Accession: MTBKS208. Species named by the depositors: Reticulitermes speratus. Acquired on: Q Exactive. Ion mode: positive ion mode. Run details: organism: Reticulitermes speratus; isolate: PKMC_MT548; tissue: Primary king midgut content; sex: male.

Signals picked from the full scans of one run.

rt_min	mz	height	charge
54.20	311.294	2.3e4	-
54.24	253.034	4.4e4	-
54.24	732.875	2.2e4	-
54.24	512.848	2.1e4	-
54.28	328.082	3.1e4	-
54.28	612.098	2.7e4	-
54.31	328.285	3.2e4	-
54.31	344.034	2.1e4	-
54.40	304.305	2.5e4	-
54.47	262.074	2.3e4	-
54.47	302.233	2.2e4	-
54.47	255.159	2.1e4	-
54.51	226.180	3.7e4	-
54.51	225.149	2.9e4	-
54.51	443.095	2.1e4	-
54.55	253.216	2.2e4	-
54.59	289.228	7.5e4	-
54.59	747.567	2.3e4	-
54.68	485.011	2.7e4	-
54.68	487.872	2.5e4	-
54.68	335.221	2.3e4	-
54.68	399.347	2.2e4	-
54.71	311.110	3.9e4	-
54.75	239.143	3.6e4	-
54.75	304.298	2.9e4	-
54.75	289.141	2.5e4	-
54.75	439.382	2.3e4	-
54.75	540.162	2.1e4	-
54.78	304.263	4.5e4	-
54.78	343.284	4.3e4	-
54.78	388.342	3.3e4	-
54.78	703.540	2.8e4	-
54.82	244.191	5.2e4	-
54.82	481.015	3.9e4	-
54.82	361.994	2.9e4	-
54.86	249.206	2.9e4	-
54.86	239.128	2.2e4	-
54.90	231.159	2.7e4	-
54.90	318.191	2.5e4	-
54.90	281.142	2.2e4	-
54.93	282.279	5.4e4	-
54.93	238.188	2.2e4	-
54.96	687.877	6.0e4	-
54.96	589.895	3.7e4	-
54.96	628.775	2.2e4	-
54.99	304.234	5.1e4	-
54.99	644.823	2.6e4	-
54.99	635.962	2.1e4	-
54.99	686.835	2.1e4	-
55.03	273.206	2.2e4	-
55.07	367.991	2.3e4	-
55.07	441.988	2.3e4	-
55.10	285.206	4.0e4	-
55.10	703.540	2.4e4	-
55.14	483.409	2.4e4	-
55.20	267.159	3.2e4	-
55.20	412.074	2.6e4	-
55.20	486.893	2.4e4	-
55.20	593.598	2.1e4	-
55.24	304.272	2.7e4	-
55.24	421.150	2.1e4	-
55.28	416.179	2.4e4	-
55.28	332.279	2.2e4	-
55.28	266.123	2.1e4	-
55.34	527.435	2.9e4	-
55.34	233.154	2.3e4	-
55.38	330.008	3.5e4	-
55.38	370.130	2.1e4	-
55.41	321.206	3.7e4	-
55.41	361.993	3.1e4	-
55.41	287.205	2.3e4	-
55.41	304.294	2.3e4	-
55.47	384.347	7.7e4	-
55.47	269.175	2.6e4	-
55.47	236.113	2.4e4	-
55.47	466.142	2.1e4	-
55.51	246.170	3.4e4	-
55.51	262.165	3.1e4	-
55.55	304.267	7.7e4	-
55.55	494.947	2.3e4	-
55.58	394.068	6.7e4	-
55.58	381.019	3.1e4	-
55.58	260.149	2.8e4	-
55.58	265.216	2.2e4	-
55.62	416.169	3.3e4	-
55.62	227.201	2.9e4	-
55.62	663.454	2.8e4	-
55.66	243.043	4.9e4	-
55.66	304.234	4.4e4	-
55.66	790.589	3.8e4	-
55.66	457.272	3.3e4	-
55.66	306.264	2.9e4	-
55.66	386.223	2.5e4	-
55.66	241.180	2.5e4	-
55.66	655.926	2.4e4	-
55.70	286.238	2.3e4	-
55.70	346.032	2.1e4	-
55.73	241.204	3.8e4	-
55.76	368.985	5.4e4	-
55.76	627.820	4.2e4	-
55.76	304.305	2.8e4	-
55.76	385.351	2.6e4	-
55.76	471.043	2.5e4	-
55.80	551.046	2.1e4	-
55.83	298.017	2.9e4	-
55.83	304.272	2.6e4	-
55.83	229.143	2.4e4	-
55.83	703.540	2.3e4	-
55.87	304.298	2.3e4	-
55.87	227.164	2.2e4	-
55.90	272.065	4.5e4	-
55.90	372.102	2.3e4	-
55.94	367.991	2.7e4	-
55.94	351.947	2.1e4	-
56.01	463.197	2.9e4	-
56.01	542.951	2.2e4	-
56.05	511.872	3.7e4	-
56.05	379.980	2.9e4	-
56.05	512.849	2.7e4	-
56.05	465.867	2.5e4	-
56.05	648.010	2.3e4	-
56.05	834.615	2.2e4	-
56.08	508.875	2.3e4	-
56.08	416.179	2.3e4	-
56.08	542.128	2.2e4	-
56.12	420.319	8.2e4	-
56.12	382.022	5.3e4	-
56.12	245.095	4.6e4	-
56.12	601.969	3.6e4	-
56.12	304.188	2.6e4	-
56.12	315.253	2.1e4	-
56.16	369.125	4.2e4	-
56.16	237.164	2.4e4	-
56.16	403.002	2.3e4	-
56.16	281.142	2.2e4	-
56.19	232.154	2.3e4	-
56.27	304.234	5.1e4	-
56.27	579.835	2.2e4	-
56.31	263.051	3.3e4	-
56.34	687.878	5.6e4	-
56.38	531.905	2.1e4	-
56.41	304.272	3.1e4	-
56.41	335.221	2.3e4	-
56.41	511.095	2.2e4	-
56.45	238.050	3.0e4	-
56.45	394.293	2.4e4	-
56.49	262.068	3.5e4	-
56.49	352.119	2.8e4	-
56.49	275.014	2.7e4	-
56.49	431.238	2.6e4	-
56.49	274.159	2.2e4	-
56.49	260.056	2.2e4	-
56.53	304.266	6.9e4	-
56.53	271.227	3.6e4	-
56.53	471.043	2.7e4	-
56.53	558.102	2.2e4	-
56.53	303.217	2.2e4	-
56.53	648.010	2.2e4	-
56.57	528.904	4.0e4	-
56.57	508.875	2.3e4	-
56.61	406.973	2.3e4	-
56.61	287.205	2.2e4	-
56.64	336.105	3.5e4	-
56.64	571.461	2.6e4	-
56.64	307.256	2.5e4	-
56.64	304.308	2.2e4	-
56.68	505.244	2.7e4	-
56.68	236.173	2.2e4	-
56.71	447.347	2.2e4	-
56.75	391.070	5.8e4	-
56.75	313.143	3.1e4	-
56.75	304.193	2.6e4	-
56.78	341.066	2.4e4	-
56.82	304.306	2.4e4	-
56.82	370.130	2.3e4	-
56.86	276.121	5.9e4	-
56.86	498.044	4.4e4	-
56.86	466.850	2.7e4	-
56.86	313.274	2.6e4	-
56.89	250.119	2.5e4	-
56.93	663.454	3.0e4	-
56.93	285.243	2.2e4	-
57.01	456.220	7.2e4	-
57.01	516.054	2.8e4	-
57.01	254.211	2.5e4	-
57.05	321.246	3.6e4	-
57.05	494.749	2.8e4	-
57.05	239.128	2.1e4	-
57.08	294.045	2.1e4	-
57.08	265.216	2.1e4	-
57.12	335.085	3.4e4	-
57.12	223.064	3.3e4	-
57.16	438.077	5.3e4	-
57.16	467.850	4.5e4	-
57.16	363.994	3.2e4	-
57.20	304.187	2.3e4	-
57.24	400.120	3.4e4	-
57.24	262.074	2.3e4	-
57.27	535.825	6.2e4	-
57.27	245.175	3.7e4	-
